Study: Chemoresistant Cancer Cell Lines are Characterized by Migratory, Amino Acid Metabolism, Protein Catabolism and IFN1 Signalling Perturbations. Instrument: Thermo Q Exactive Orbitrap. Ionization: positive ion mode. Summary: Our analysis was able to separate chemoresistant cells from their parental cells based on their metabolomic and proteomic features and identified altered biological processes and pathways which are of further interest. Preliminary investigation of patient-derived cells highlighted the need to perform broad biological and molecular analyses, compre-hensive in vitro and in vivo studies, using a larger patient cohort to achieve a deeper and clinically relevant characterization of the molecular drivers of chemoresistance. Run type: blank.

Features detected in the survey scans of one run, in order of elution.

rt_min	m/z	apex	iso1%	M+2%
12.84	331.7556	5.8e5	-	-
12.84	412.7831	4.3e5	-	-
12.86	128.9488	4.4e5	-	-
12.87	211.9129	5.2e5	-	-
12.87	160.1807	5.2e5	-	-
12.87	252.9280	4.7e5	-	-
12.87	130.0497	3.7e5	-	-
12.90	146.9642	9.1e5	-	-
12.90	233.9392	8.4e5	-	-
12.90	391.2842	8.0e5	-	-
12.90	178.1225	7.3e5	-	-
12.92	300.2038	6.2e5	-	-
12.92	92.0583	4.8e5	-	-
12.92	103.9518	3.3e5	-	-
12.93	158.1540	5.5e5	-	-
12.93	380.8756	5.0e5	-	-
12.95	232.1906	4.3e5	-	-
12.95	563.8935	3.5e5	-	-
12.96	446.8469	5.9e5	-	-
12.96	212.1286	4.9e5	-	-
12.98	331.7562	5.2e5	-	-
12.98	192.0554	3.8e5	-	-
12.98	194.8941	3.1e5	-	-
12.99	147.0285	6.8e5	-	-
12.99	145.0094	6.4e5	-	-
12.99	106.9570	3.8e5	-	-
13.01	212.0740	7.3e5	-	-
13.01	331.8132	5.5e5	-	-
13.01	511.6790	3.5e5	-	-
13.02	422.7442	7.2e5	-	-
13.02	209.9148	6.1e5	-	-
13.02	223.0963	4.6e5	-	-
13.04	146.9962	1.2e6	-	-
13.04	153.8595	6.0e5	-	-
13.04	372.7512	5.4e5	-	-
13.04	126.1027	5.2e5	-	-
13.05	258.1100	4.9e5	-	-
13.07	335.8090	5.9e5	-	-
13.10	128.0707	4.4e5	-	-
13.11	233.9463	4.5e5	-	-
13.11	120.0655	4.1e5	-	-
13.13	100.1120	5.6e5	-	-
13.13	105.0424	4.7e5	-	-
13.14	88.0756	8.1e5	-	-
13.14	139.0503	3.9e5	-	-
13.14	412.7827	3.0e5	-	-
13.16	146.9353	5.6e5	-	-
13.16	506.7079	4.3e5	-	-
13.16	232.1904	4.3e5	-	-
13.16	236.0730	4.2e5	-	-
13.18	144.9344	1.3e6	-	-
13.18	424.7418	5.9e5	-	-
13.18	420.7462	4.4e5	-	-
13.18	842.8024	4.0e5	-	-
13.18	128.0821	3.8e5	-	-
13.19	322.8274	5.4e5	-	-
13.19	663.8468	4.8e5	-	-
13.21	166.9805	4.3e5	-	-
13.24	186.1240	5.5e5	-	-
13.25	192.0557	6.6e5	-	-
13.25	215.0943	5.6e5	-	-
13.25	431.9349	4.7e5	-	-
13.25	374.7487	4.2e5	-	-
13.25	103.9502	3.4e5	-	-
13.27	175.1192	8.4e5	-	-
13.28	500.7130	7.3e5	-	-
13.28	233.8907	6.4e5	-	-
13.28	654.8276	5.9e5	-	-
13.28	789.8207	4.0e5	-	-
13.28	222.1122	3.7e5	-	-
13.30	146.9643	9.6e5	-	-
13.30	147.0291	6.6e5	-	-
13.31	209.1650	6.9e5	-	-
13.31	146.9571	6.0e5	-	-
13.31	227.1873	6.0e5	-	-
13.31	705.8382	5.0e5	-	-
13.33	416.7793	5.0e5	-	-
13.33	383.2173	4.1e5	-	-
13.37	144.9591	1.2e6	-	-
13.37	147.0062	4.1e5	-	-
13.37	212.0331	3.3e5	-	-
13.39	145.0309	1.1e6	-	-
13.39	842.8009	4.6e5	-	-
13.40	258.1102	6.0e5	-	-
13.40	133.9598	3.8e5	-	-
13.42	356.2793	7.4e5	-	-
13.43	194.8940	3.2e5	-	-
13.45	103.9516	4.0e5	-	-
13.46	416.7786	5.3e5	-	-
13.48	144.1037	5.8e5	-	-
13.48	308.0912	5.6e5	-	-
13.49	158.1541	5.2e5	-	-
13.49	100.1122	5.2e5	-	-
13.49	145.8683	4.5e5	-	-
13.51	146.9707	1.3e6	-	-
13.51	233.8905	7.3e5	-	-
13.51	92.0582	3.8e5	-	-
13.52	103.9505	4.8e5	-	-
13.55	105.9574	3.6e5	-	-
13.57	133.9599	4.1e5	-	-
13.57	424.7420	4.1e5	-	-
13.57	113.0708	3.8e5	-	-
13.57	363.2445	3.7e5	-	-
13.58	146.9643	1.0e6	-	-
13.58	472.3769	6.2e5	-	-
13.60	464.8354	5.1e5	-	-
13.60	106.9571	5.0e5	-	-
13.60	926.7849	3.6e5	-	-
13.61	211.9132	6.5e5	-	-
13.63	758.8190	6.0e5	-	-
13.65	789.8203	6.1e5	-	-
13.66	249.1847	6.6e5	-	-
13.68	128.9436	8.4e5	-	-
13.68	235.8884	6.2e5	-	-
13.68	103.9516	3.6e5	-	-
13.71	349.7665	6.2e5	-	-
13.71	340.7387	5.4e5	-	-
13.71	150.1125	5.2e5	-	-
13.71	351.2276	5.1e5	-	-
13.71	186.1241	4.1e5	-	-
13.71	330.1231	3.3e5	-	-
13.72	212.0856	7.4e5	-	-
13.72	352.7543	5.7e5	-	-
13.72	360.2560	5.4e5	-	-
13.72	184.0735	4.3e5	-	-
13.74	160.1810	5.3e5	-	-
13.74	322.8673	5.2e5	-	-
13.74	250.1189	3.8e5	-	-
13.74	113.0708	2.9e5	-	-
13.75	104.1070	6.3e5	-	-
13.75	217.1056	4.4e5	-	-
13.77	300.2037	4.2e5	-	-
13.77	126.1030	3.5e5	-	-
13.78	561.8929	5.5e5	-	-
13.78	351.2730	5.4e5	-	-
13.80	250.1606	5.8e5	-	-
13.80	120.1021	5.0e5	-	-
13.81	322.8277	6.0e5	-	-
13.81	123.0553	3.9e5	-	-
13.83	464.3352	1.1e6	-	-
13.83	146.9598	1.0e6	-	-
13.83	162.9844	4.5e5	-	-
13.84	209.9148	6.1e5	-	-
13.84	391.2840	4.7e5	-	-
13.86	698.7896	6.2e5	-	-
13.86	195.1223	5.1e5	-	-
13.86	318.8811	5.0e5	-	-
13.89	697.5392	5.3e5	-	-
13.89	447.8505	4.0e5	-	-
13.90	229.1820	5.6e5	-	-
13.90	217.1054	4.0e5	-	-
13.92	146.9963	1.2e6	-	-
13.92	811.8009	8.5e5	-	-
13.93	128.9396	1.1e6	-	-
13.93	146.9642	7.3e5	-	-
13.93	104.1071	4.3e5	-	-
13.96	146.9340	5.4e5	-	-
13.98	145.0053	1.2e6	-	-
13.98	235.0804	7.7e5	-	-
13.98	103.9505	4.3e5	-	-
13.99	120.1020	4.7e5	-	-
13.99	100.1122	4.5e5	-	-
14.01	160.1809	6.5e5	-	-
14.01	147.0040	5.8e5	-	-
14.02	433.9329	7.6e5	-	-
14.02	256.0591	6.5e5	-	-
14.04	130.1591	5.9e5	-	-
14.04	565.8899	4.9e5	-	-
14.04	88.0757	4.2e5	-	-
14.07	144.9362	8.9e5	-	-
14.07	331.2537	6.0e5	-	-
14.07	396.2183	5.1e5	-	-
14.08	146.9960	7.0e5	-	-
14.08	675.3399	6.6e5	-	-
14.08	119.0898	4.1e5	-	-
14.10	128.9152	7.2e5	-	-
14.10	237.9235	6.1e5	-	-
14.10	360.9227	6.0e5	-	-
14.12	696.8521	7.5e5	-	-
14.12	168.9537	7.2e5	-	-
14.12	233.9275	7.0e5	-	-
14.12	88.9786	4.9e5	-	-
14.12	446.8744	4.7e5	-	-
14.13	599.4009	5.8e5	-	-
14.15	145.0283	1.3e6	-	-
14.15	415.2234	6.1e5	-	-
14.15	318.9195	5.6e5	-	-
14.15	209.9149	5.0e5	-	-
14.16	212.0845	5.4e5	-	-
14.16	225.1317	5.3e5	-	-
14.16	244.2019	5.0e5	-	-
14.16	236.0727	4.9e5	-	-
14.19	563.8919	8.7e5	-	-
14.19	229.1814	5.4e5	-	-
14.21	1189.7226	8.1e5	-	-
14.21	169.9803	6.4e5	-	-
14.21	147.0039	5.7e5	-	-
14.21	212.1056	5.5e5	-	-
14.21	322.8670	5.0e5	-	-
14.22	128.9938	7.4e5	-	-
14.22	331.2541	6.4e5	-	-
14.22	414.7809	5.3e5	-	-
14.24	431.9349	7.3e5	-	-
14.24	86.5362	4.7e5	-	-
14.25	144.9359	9.8e5	-	-
14.25	561.8934	9.1e5	-	-
14.25	128.9153	8.7e5	-	-
14.25	320.2179	6.4e5	-	-
14.25	120.9822	6.0e5	-	-
14.25	103.9507	4.3e5	-	-
14.25	227.1875	3.9e5	-	-
14.27	227.6774	4.2e5	-	-
14.28	832.3118	7.6e5	-	-
14.28	146.9341	5.1e5	-	-
14.30	146.9644	7.7e5	-	-
14.30	86.5362	6.4e5	-	-
14.30	324.8256	5.9e5	-	-
14.31	843.8018	6.7e5	-	-
14.31	98.3102	5.3e5	-	-
14.31	173.0786	4.5e5	-	-
14.33	276.7277	6.2e5	-	-
14.33	565.8897	5.3e5	-	-
14.34	104.0083	6.4e5	-	-
14.36	464.8576	4.7e5	-	-
14.37	144.9383	8.9e5	-	-
14.37	433.9330	5.8e5	-	-
14.37	95.8678	5.4e5	-	-
14.37	425.8674	5.3e5	-	-
14.39	128.9145	9.1e5	-	-
14.39	351.2729	6.3e5	-	-
14.39	633.3488	5.5e5	-	-
14.39	572.8523	5.4e5	-	-
14.39	352.7543	5.1e5	-	-
14.40	703.4988	9.2e5	-	-
14.40	217.1053	7.3e5	-	-
14.40	1125.7505	6.2e5	-	-
14.40	770.3144	4.8e5	-	-
14.40	502.7113	4.8e5	-	-
14.43	145.0279	1.0e6	-	-
14.43	382.8792	5.0e5	-	-
14.45	147.0007	7.0e5	-	-
14.45	86.5362	6.5e5	-	-
14.46	145.0301	9.9e5	-	-
14.46	146.9346	3.9e5	-	-
14.48	696.8531	8.9e5	-	-
14.48	675.3409	6.6e5	78	-
14.49	759.8210	6.5e5	-	-
14.49	415.2228	5.1e5	-	-
14.49	322.8281	4.7e5	-	-
14.51	707.8099	7.2e5	-	-
14.51	1000.2779	6.5e5	-	-
14.51	610.9160	5.4e5	-	-
14.52	1138.7334	8.0e5	-	-
14.52	380.9264	6.9e5	-	-
14.52	276.1961	6.1e5	-	-
14.52	790.8230	5.5e5	-	-
14.52	393.8642	4.6e5	-	-
14.52	135.6365	4.2e5	-	-
14.55	1096.7250	6.0e5	-	-
14.55	173.0786	4.8e5	-	-
14.57	770.8126	4.6e5	-	-
14.58	728.3225	7.3e5	-	-
14.58	1180.7095	5.5e5	-	-
14.60	812.3050	6.8e5	-	-
14.61	886.7959	9.0e5	-	-
14.61	186.9567	4.7e5	-	-
14.63	235.0803	8.8e5	-	-
14.63	778.9021	5.6e5	-	-
14.63	656.8336	5.5e5	-	-
14.64	88.9789	9.5e5	-	-
14.64	285.8167	7.1e5	-	-
14.64	90.0914	6.7e5	-	-
14.64	832.8131	6.2e5	-	-
14.64	916.7964	5.0e5	-	-
14.66	253.9317	5.8e5	-	-
14.66	548.8216	5.4e5	-	-
14.67	225.1317	5.2e5	-	-
14.69	374.2362	6.1e5	-	-
14.69	171.1490	3.4e5	-	-
14.70	833.7826	7.9e5	-	-
14.70	694.7853	6.6e5	-	-
14.70	696.5380	6.4e5	-	-
14.70	552.8475	4.3e5	-	-
14.72	128.9126	5.2e5	-	-
14.72	173.0788	5.2e5	-	-
14.72	716.8951	5.0e5	-	-
14.72	123.0552	4.5e5	-	-
14.75	548.9091	6.5e5	-	-
14.75	1127.7213	6.4e5	-	-
14.75	327.8470	5.7e5	-	-
14.76	363.2445	1.1e6	-	-
14.76	88.9790	9.1e5	-	-
14.76	146.9593	8.4e5	-	-
14.76	103.9506	5.8e5	-	-
14.76	1159.7294	5.4e5	-	-
14.78	415.2230	1.0e6	-	-
14.78	144.9591	9.5e5	-	-
14.78	488.8701	8.3e5	-	-
14.78	781.3022	5.6e5	-	-
14.79	938.2778	8.5e5	-	-
14.79	104.1071	6.4e5	-	-
14.81	145.0052	1.1e6	-	-
14.81	1221.2213	7.3e5	-	-
14.81	318.8851	7.3e5	-	-
14.81	464.8574	6.6e5	-	-
14.82	790.8233	8.9e5	-	-
14.84	1054.7518	8.9e5	-	-
14.84	1022.2614	8.4e5	-	-
14.84	509.8509	6.6e5	-	-
14.85	572.8514	8.0e5	-	-
14.85	466.8418	5.6e5	-	-
14.87	780.8369	7.9e5	-	-
14.87	444.9063	5.4e5	-	-
14.89	833.7876	9.9e5	-	-
14.89	1011.7696	9.7e5	-	-
14.89	874.8042	6.5e5	-	-
14.89	1034.7233	5.9e5	-	-
14.90	1232.2129	8.2e5	-	-
14.90	950.7365	8.1e5	-	-
14.92	86.5365	9.2e5	-	-
14.92	374.2361	7.0e5	-	-
14.92	1264.6896	6.6e5	-	-
14.93	128.9946	9.2e5	-	-
14.93	146.9643	9.1e5	-	-
14.93	1126.2516	7.7e5	-	-
14.93	866.7482	5.9e5	-	-
14.93	95.8677	5.7e5	-	-
14.93	147.0008	4.9e5	-	-
14.95	1054.7556	9.6e5	-	-
14.95	1137.2409	8.9e5	-	-
14.95	694.7854	6.7e5	-	-
14.95	160.1808	6.2e5	-	-
14.96	88.9789	1.2e6	-	-
14.96	832.8147	1.0e6	-	-
14.96	144.9368	9.2e5	-	-
14.96	563.8935	4.8e5	-	-
14.98	780.8088	1.1e6	-	-
14.98	623.8296	9.6e5	-	-
14.98	446.8157	7.5e5	-	-
14.98	318.8853	7.3e5	-	-
14.98	253.9319	5.7e5	-	-
14.99	1022.2550	8.5e5	-	-
14.99	404.7343	6.8e5	-	-
14.99	104.1070	4.6e5	-	-
15.01	812.3041	1.1e6	-	-
15.01	875.7768	1.0e6	-	-
15.01	233.9274	7.3e5	-	-
15.01	402.9098	7.3e5	-	-
15.01	749.8030	6.6e5	-	-
15.02	959.7584	1.3e6	-	-
15.02	581.8380	8.3e5	-	-
15.02	168.9313	7.2e5	-	-
15.02	866.7579	6.8e5	-	-
15.02	656.8362	6.2e5	-	-
15.02	217.1052	5.7e5	-	-
15.04	917.7659	1.0e6	-	-
15.04	559.8564	9.4e5	-	-
15.04	95.8677	5.9e5	-	-
15.05	1106.2393	1.1e6	-	-
15.05	1199.7432	7.7e5	-	-
15.05	448.8514	6.7e5	-	-
15.05	694.9102	6.4e5	-	-
15.05	212.8972	5.7e5	-	-
15.07	1085.7310	1.1e6	-	-
15.07	1095.7519	9.6e5	-	-
15.07	728.3213	8.1e5	-	-
15.08	780.8305	1.1e6	-	-
15.08	186.9566	6.7e5	-	-
15.08	104.9589	5.0e5	-	-
15.11	1159.7243	9.4e5	-	-
15.11	144.9589	8.1e5	-	-
15.11	323.8504	6.7e5	-	-
15.11	123.0551	5.0e5	-	-
15.13	455.3498	7.4e5	-	-
15.14	128.9175	1.1e6	-	-
15.14	128.9338	1.1e6	-	-
15.14	144.9388	6.7e5	-	-
15.16	1243.7115	1.1e6	-	-
15.16	706.8399	8.1e5	-	-
15.16	360.9230	8.0e5	-	-
15.17	88.9790	1.3e6	-	-
15.17	696.8141	1.2e6	-	-
15.17	466.8437	9.9e5	-	-
15.17	1075.2364	6.5e5	-	-
15.19	970.7770	8.5e5	-	-
15.19	131.9616	5.5e5	-	-
15.19	1000.7783	4.9e5	-	-
15.20	86.5365	1.0e6	-	-
15.20	145.0275	8.9e5	-	-
15.22	770.3125	1.3e6	-	-
15.22	759.8230	1.1e6	-	-
15.22	1127.7199	8.3e5	-	-
15.22	694.7854	7.1e5	-	-
15.22	402.9097	7.0e5	-	-
15.22	656.8334	5.9e5	-	-
15.23	1179.7352	8.8e5	-	-
15.23	234.8934	7.1e5	-	-
15.23	854.7996	6.8e5	-	-
15.25	88.9788	1.2e6	-	-
15.25	95.8677	6.2e5	-	-
